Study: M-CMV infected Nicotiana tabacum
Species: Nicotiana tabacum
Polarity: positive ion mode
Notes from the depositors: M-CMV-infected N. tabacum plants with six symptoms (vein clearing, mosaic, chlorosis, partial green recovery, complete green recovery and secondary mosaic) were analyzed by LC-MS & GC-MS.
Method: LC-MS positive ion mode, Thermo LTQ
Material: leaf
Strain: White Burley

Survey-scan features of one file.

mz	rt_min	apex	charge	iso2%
360.3	5.85	2.7e4	1	-
996.2	5.85	2.7e4	-	-
840.7	5.85	1.7e4	1	-
587.7	5.85	1.5e4	-	-
901.0	5.85	1.3e4	-	-
854.9	5.85	1.2e4	-	-
407.7	5.85	1.1e4	-	-
977.2	5.85	1.1e4	-	-
966.5	5.85	1.0e4	-	-
408.3	5.86	4.7e4	1	-
808.0	5.86	3.8e4	-	-
971.7	5.86	1.5e4	-	-
490.3	5.86	1.4e4	-	-
366.7	5.86	1.2e4	-	-
855.9	5.86	1.2e4	1	-
964.6	5.86	1.1e4	-	-
320.3	5.86	1.0e4	-	-
881.3	5.87	2.7e4	-	-
469.7	5.87	1.8e4	1	-
925.3	5.87	1.5e4	-	-
823.1	5.87	1.4e4	-	-
160.4	5.87	1.1e4	-	-
666.6	5.87	1.1e4	-	-
915.1	5.87	1.0e4	-	-
838.9	5.88	2.4e4	-	-
878.4	5.88	2.4e4	-	-
105.9	5.88	2.1e4	-	-
801.6	5.88	2.0e4	-	-
868.7	5.88	1.4e4	-	-
611.5	5.88	1.4e4	-	-
323.5	5.88	1.2e4	-	-
882.3	5.88	3.0e4	-	-
923.8	5.88	2.9e4	-	-
934.7	5.88	2.6e4	-	-
776.0	5.88	2.6e4	1	-
322.5	5.88	2.3e4	-	-
901.7	5.88	2.3e4	-	-
518.4	5.88	1.8e4	-	-
523.8	5.88	1.6e4	-	-
362.3	5.89	5.3e4	1	-
800.7	5.89	4.4e4	1	-
819.8	5.89	2.0e4	-	-
939.7	5.89	1.7e4	-	-
990.7	5.89	1.4e4	-	-
736.6	5.89	1.1e4	-	-
643.8	5.90	2.6e4	-	-
995.9	5.90	2.3e4	1	-
989.8	5.90	1.4e4	-	-
578.7	5.90	1.1e4	-	-
641.8	5.90	5.8e4	1	-
431.3	5.90	3.6e4	1	-
876.7	5.90	2.2e4	-	-
635.9	5.90	1.8e4	-	-
471.6	5.90	1.6e4	-	-
105.1	5.90	1.6e4	-	-
819.2	5.90	1.5e4	-	-
885.0	5.90	1.4e4	-	-
843.8	5.90	1.4e4	-	-
539.5	5.90	1.4e4	-	-
920.8	5.90	1.2e4	1	-
685.3	5.90	1.2e4	-	-
878.8	5.91	2.9e4	-	-
933.9	5.91	1.5e4	-	-
448.4	5.91	1.3e4	-	-
569.6	5.93	5.9e4	1	-
653.6	5.93	2.5e4	1	28
567.5	5.93	2.2e4	-	-
865.8	5.93	1.4e4	-	-
239.3	5.93	1.2e4	-	-
806.0	5.94	5.4e4	-	-
637.6	5.94	5.2e4	-	-
638.6	5.94	4.5e4	1	-
879.9	5.94	3.3e4	-	-
882.6	5.94	2.9e4	-	-
977.6	5.94	1.8e4	-	-
621.5	5.94	1.8e4	-	-
437.6	5.94	1.8e4	-	-
752.7	5.94	1.4e4	-	-
707.9	5.94	1.2e4	-	-
975.7	5.94	2.8e4	1	-
685.7	5.94	2.0e4	-	-
295.1	5.94	1.7e4	-	-
551.1	5.94	1.6e4	-	-
566.8	5.94	1.0e4	-	-
159.0	5.95	3.2e4	-	-
704.9	5.95	1.7e4	-	-
901.9	5.95	1.7e4	-	-
645.8	5.95	1.6e4	-	-
548.3	5.95	1.1e4	-	-
931.1	5.95	1.0e4	-	-
806.9	5.96	5.0e4	-	-
455.6	5.96	4.2e4	1	11
705.8	5.96	3.8e4	1	-
967.9	5.96	3.7e4	1	-
880.7	5.96	3.6e4	-	-
881.8	5.96	3.3e4	-	-
877.8	5.96	2.5e4	-	-
762.7	5.96	2.1e4	1	-
863.8	5.96	2.0e4	-	-
833.0	5.96	1.9e4	1	-
647.7	5.96	1.8e4	1	-
831.9	5.96	1.8e4	-	-
744.6	5.96	1.6e4	-	-
745.7	5.96	1.6e4	1	-
623.7	5.96	1.6e4	-	-
919.8	5.96	1.5e4	-	-
965.6	5.96	1.4e4	-	-
928.5	5.96	1.4e4	-	-
819.6	5.96	1.4e4	1	-
838.1	5.96	1.3e4	-	-
759.0	5.96	1.2e4	-	-
916.0	5.96	1.2e4	-	-
622.5	5.96	1.1e4	-	-
951.8	5.96	1.1e4	-	-
856.7	5.96	1.1e4	-	-
950.6	5.96	1.1e4	-	-
992.7	5.96	1.0e4	-	-
785.9	5.96	5.7e4	-	-
784.7	5.96	5.1e4	-	-
783.7	5.96	5.1e4	-	-
903.8	5.96	5.0e4	1	-
807.8	5.96	4.7e4	-	-
90.9	5.96	4.3e4	-	-
341.5	5.96	3.1e4	-	-
665.5	5.96	2.9e4	-	-
660.4	5.96	2.6e4	1	-
762.3	5.96	2.4e4	1	-
815.8	5.96	2.3e4	1	-
889.7	5.96	2.1e4	-	-
681.9	5.96	2.0e4	-	-
679.7	5.96	1.9e4	-	-
824.7	5.96	1.8e4	-	-
859.7	5.96	1.7e4	-	-
922.8	5.96	1.6e4	-	-
450.4	5.96	1.6e4	-	-
644.7	5.96	1.6e4	-	-
836.7	5.96	1.5e4	-	-
709.1	5.96	1.5e4	-	-
853.9	5.96	1.4e4	-	-
823.5	5.96	1.3e4	-	-
830.8	5.96	1.2e4	-	-
818.6	5.96	1.2e4	-	-
675.9	5.96	1.1e4	-	-
662.9	5.96	1.0e4	-	-
908.0	5.97	5.6e4	-	-
961.9	5.97	5.1e4	1	-
359.3	5.97	4.3e4	-	-
780.7	5.97	3.7e4	1	-
680.5	5.97	2.7e4	-	-
924.7	5.97	2.6e4	1	-
122.8	5.97	2.5e4	-	-
931.9	5.97	2.4e4	-	-
869.9	5.97	2.3e4	-	-
740.7	5.97	2.2e4	-	-
891.9	5.97	1.8e4	-	-
946.1	5.97	1.7e4	-	-
368.9	5.97	1.7e4	-	-
667.8	5.97	1.6e4	1	-
217.1	5.97	1.5e4	-	-
579.5	5.97	1.4e4	-	-
183.2	5.97	1.3e4	-	-
316.2	5.97	1.1e4	-	-
726.1	5.97	1.1e4	-	-
875.6	5.97	1.1e4	-	-
860.3	5.98	1.4e4	-	-
956.5	5.99	2.8e4	1	-
688.6	5.99	2.3e4	1	-
693.8	5.99	1.1e4	1	-
956.2	5.99	3.1e4	1	-
344.3	5.99	1.4e4	-	-
531.7	5.99	1.0e4	-	-
407.5	6.00	1.3e4	-	-
726.8	6.00	1.0e4	-	-
682.8	6.01	3.7e4	1	-
774.9	6.01	3.1e4	1	-
770.7	6.01	2.4e4	-	-
552.6	6.01	2.3e4	-	-
742.6	6.01	1.6e4	-	-
348.4	6.01	1.4e4	-	-
160.3	6.01	1.1e4	-	-
880.2	6.01	1.8e4	-	-
666.8	6.01	1.7e4	-	-
335.4	6.01	1.2e4	-	-
597.8	6.01	1.0e4	-	-
665.9	6.01	1.0e4	-	-
772.4	6.01	1.0e4	-	-
371.3	6.02	5.0e4	1	-
865.0	6.02	4.4e4	-	-
393.4	6.02	3.5e4	-	-
771.7	6.02	3.3e4	1	-
696.4	6.02	3.2e4	1	-
855.7	6.02	1.3e4	-	-
511.5	6.02	1.1e4	-	-
734.1	6.02	1.1e4	-	-
449.2	6.02	4.6e4	1	-
717.7	6.02	1.7e4	1	-
915.2	6.02	1.5e4	-	-
970.3	6.02	1.3e4	-	-
640.9	6.02	1.3e4	-	-
758.6	6.02	1.2e4	-	-
963.2	6.02	1.1e4	-	-
705.9	6.03	5.3e4	1	25
801.8	6.03	4.7e4	-	-
721.9	6.03	3.0e4	-	-
942.9	6.03	2.1e4	-	-
765.5	6.03	2.0e4	-	-
944.4	6.03	1.9e4	-	-
696.8	6.03	1.8e4	-	-
876.9	6.03	1.6e4	-	-
745.8	6.03	1.5e4	-	-
951.1	6.03	1.3e4	-	-
927.9	6.03	1.3e4	-	-
914.3	6.03	1.3e4	-	-
744.6	6.03	1.1e4	-	-
932.1	6.03	1.1e4	-	-
713.8	6.04	4.8e4	-	-
716.0	6.04	3.5e4	-	-
397.4	6.04	2.8e4	-	-
461.4	6.04	1.9e4	-	-
868.2	6.04	1.5e4	-	-
516.8	6.04	1.5e4	-	-
912.9	6.04	1.2e4	1	-
948.5	6.04	1.1e4	-	-
896.9	6.04	1.1e4	-	-
971.7	6.04	1.0e4	-	-
658.5	6.05	3.4e4	1	-
776.1	6.05	1.9e4	-	-
443.5	6.05	1.9e4	-	-
744.3	6.05	1.3e4	-	-
941.7	6.05	1.2e4	-	-
757.8	6.05	1.1e4	-	-
608.5	6.05	3.8e4	1	-
791.9	6.05	1.7e4	-	-
444.4	6.05	1.6e4	-	-
934.6	6.05	1.2e4	-	-
939.8	6.05	1.2e4	-	-
759.6	6.05	1.1e4	-	-
702.5	6.06	4.3e4	-	-
602.5	6.06	2.4e4	-	-
607.7	6.06	2.2e4	-	-
643.7	6.06	2.1e4	-	-
949.9	6.06	1.4e4	-	-
304.2	6.07	5.9e4	1	-
298.5	6.07	1.5e4	-	-
919.6	6.07	1.4e4	-	-
633.7	6.07	1.3e4	-	-
922.6	6.07	1.1e4	-	-
971.0	6.07	1.0e4	-	-
358.6	6.08	3.1e4	-	-
930.0	6.08	2.2e4	-	-
951.8	6.08	2.0e4	-	-
933.8	6.08	1.7e4	-	-
849.9	6.08	1.5e4	-	-
353.3	6.08	1.3e4	-	-
931.7	6.08	1.3e4	-	-
116.0	6.08	1.2e4	-	-
287.1	6.08	1.2e4	-	-
838.3	6.08	1.1e4	-	-
699.8	6.08	4.8e4	-	-
905.7	6.08	3.5e4	-	-
881.8	6.08	3.5e4	-	-
850.6	6.08	2.5e4	-	-
638.5	6.08	2.5e4	1	-
915.8	6.08	2.4e4	-	-
883.3	6.08	2.3e4	1	-
924.4	6.08	2.1e4	-	-
703.7	6.08	1.9e4	1	-
853.8	6.08	1.8e4	-	-
863.8	6.08	1.8e4	-	-
864.8	6.08	1.7e4	-	-
462.2	6.08	1.7e4	-	-
910.8	6.08	1.7e4	-	-
834.5	6.08	1.6e4	-	-
836.8	6.08	1.5e4	-	-
894.3	6.08	1.5e4	-	-
817.6	6.08	1.4e4	-	-
984.6	6.08	1.3e4	-	-
217.1	6.08	1.3e4	-	-
859.0	6.08	1.3e4	-	-
197.0	6.08	1.2e4	-	-
877.7	6.08	1.2e4	-	-
239.4	6.08	1.2e4	-	-
901.8	6.08	1.2e4	-	-
845.4	6.08	1.2e4	-	-
124.0	6.08	1.2e4	-	-
186.2	6.08	1.1e4	-	-
629.7	6.08	1.1e4	-	-
915.0	6.08	1.1e4	-	-
224.1	6.08	1.1e4	-	-
216.2	6.08	1.0e4	-	-
856.7	6.08	1.0e4	-	-
969.7	6.08	1.0e4	-	-
935.9	6.09	2.2e4	1	-
684.4	6.09	1.3e4	1	-
859.8	6.09	1.2e4	1	-
876.2	6.10	1.7e4	-	-
835.4	6.10	1.6e4	-	-
684.7	6.10	1.4e4	-	-
482.2	6.10	1.3e4	-	-
906.8	6.10	3.1e4	-	-
695.1	6.10	2.7e4	1	-
427.4	6.10	1.4e4	-	-
882.2	6.11	5.0e4	-	-
265.2	6.11	3.9e4	-	-
454.3	6.11	2.6e4	1	-
528.4	6.11	1.7e4	-	-
793.7	6.11	1.6e4	-	-
153.1	6.11	1.6e4	-	-
556.8	6.11	1.5e4	-	-
623.5	6.11	1.4e4	-	-
557.8	6.11	1.1e4	-	-
903.8	6.12	4.6e4	-	-
828.2	6.12	4.6e4	1	-
409.5	6.12	4.5e4	-	-
863.2	6.12	4.1e4	1	-
800.8	6.12	3.5e4	-	-
433.5	6.12	3.1e4	-	-
891.5	6.12	2.8e4	-	-
620.6	6.12	2.5e4	1	-
696.8	6.12	2.4e4	-	-
844.6	6.12	2.2e4	-	-
297.3	6.12	2.2e4	-	-
605.9	6.12	2.1e4	-	-
770.3	6.12	2.1e4	-	-
862.1	6.12	2.0e4	-	-
839.5	6.12	1.4e4	-	-
459.3	6.12	1.3e4	-	-
819.1	6.12	1.3e4	-	-
772.5	6.12	1.3e4	-	-
720.2	6.12	1.2e4	-	-
567.7	6.12	1.0e4	-	-
441.4	6.12	1.0e4	-	-
454.0	6.12	2.8e4	1	-
603.6	6.12	2.0e4	-	-
650.6	6.12	1.1e4	-	-
426.4	6.13	2.5e4	-	-
828.8	6.13	2.2e4	1	-
823.8	6.13	1.9e4	-	-
907.5	6.14	3.4e4	-	-
736.8	6.14	2.9e4	-	-
980.9	6.14	2.1e4	-	-
999.8	6.14	1.4e4	-	-
998.6	6.14	1.3e4	-	-
688.9	6.14	1.1e4	-	-
792.7	6.15	2.3e4	-	-
589.6	6.15	1.6e4	-	-
754.6	6.15	1.4e4	-	-
760.1	6.15	1.3e4	-	-
914.6	6.15	1.0e4	-	-
741.8	6.15	1.9e4	-	-
850.8	6.15	1.6e4	-	-
392.3	6.15	1.1e4	-	-
685.6	6.15	1.1e4	-	-
535.9	6.15	1.0e4	-	-
856.5	6.15	1.0e4	-	-
987.9	6.16	3.5e4	1	-
278.6	6.16	2.9e4	-	-
938.8	6.16	1.5e4	1	-
965.6	6.16	1.2e4	1	-
765.6	6.16	1.1e4	-	-
627.8	6.16	1.1e4	-	-
625.6	6.16	1.0e4	-	-
758.4	6.16	1.0e4	-	-
982.3	6.17	4.5e4	-	-
591.7	6.17	2.7e4	-	-
981.2	6.17	2.6e4	1	-
834.8	6.17	2.6e4	-	-
911.9	6.17	2.1e4	-	-
546.5	6.17	2.1e4	-	-
568.6	6.17	2.1e4	1	27
918.7	6.17	2.0e4	1	-
551.7	6.17	1.9e4	-	-
616.7	6.17	1.7e4	-	-
923.8	6.17	1.6e4	-	-
997.1	6.17	1.5e4	-	-
852.8	6.17	1.4e4	-	-
892.7	6.17	1.4e4	1	-
287.2	6.17	1.3e4	-	-
944.9	6.17	1.2e4	-	-
686.4	6.17	1.1e4	-	-
405.3	6.17	1.1e4	-	-
831.8	6.17	1.1e4	-	-
915.7	6.17	2.4e4	1	-
698.4	6.17	1.9e4	-	-
640.9	6.17	1.7e4	-	-
592.8	6.17	1.7e4	-	-
884.5	6.17	1.7e4	-	-
750.7	6.17	1.6e4	-	-
901.8	6.17	1.5e4	-	-
684.6	6.17	1.5e4	-	-
786.7	6.17	1.5e4	-	-
664.6	6.17	1.4e4	-	-
870.8	6.17	1.4e4	-	-
271.3	6.17	1.4e4	-	-
740.6	6.17	1.3e4	-	-
866.8	6.17	1.3e4	-	-
899.7	6.17	1.2e4	-	-
838.8	6.17	1.2e4	-	-
666.3	6.17	1.2e4	-	-
853.4	6.17	1.2e4	-	-
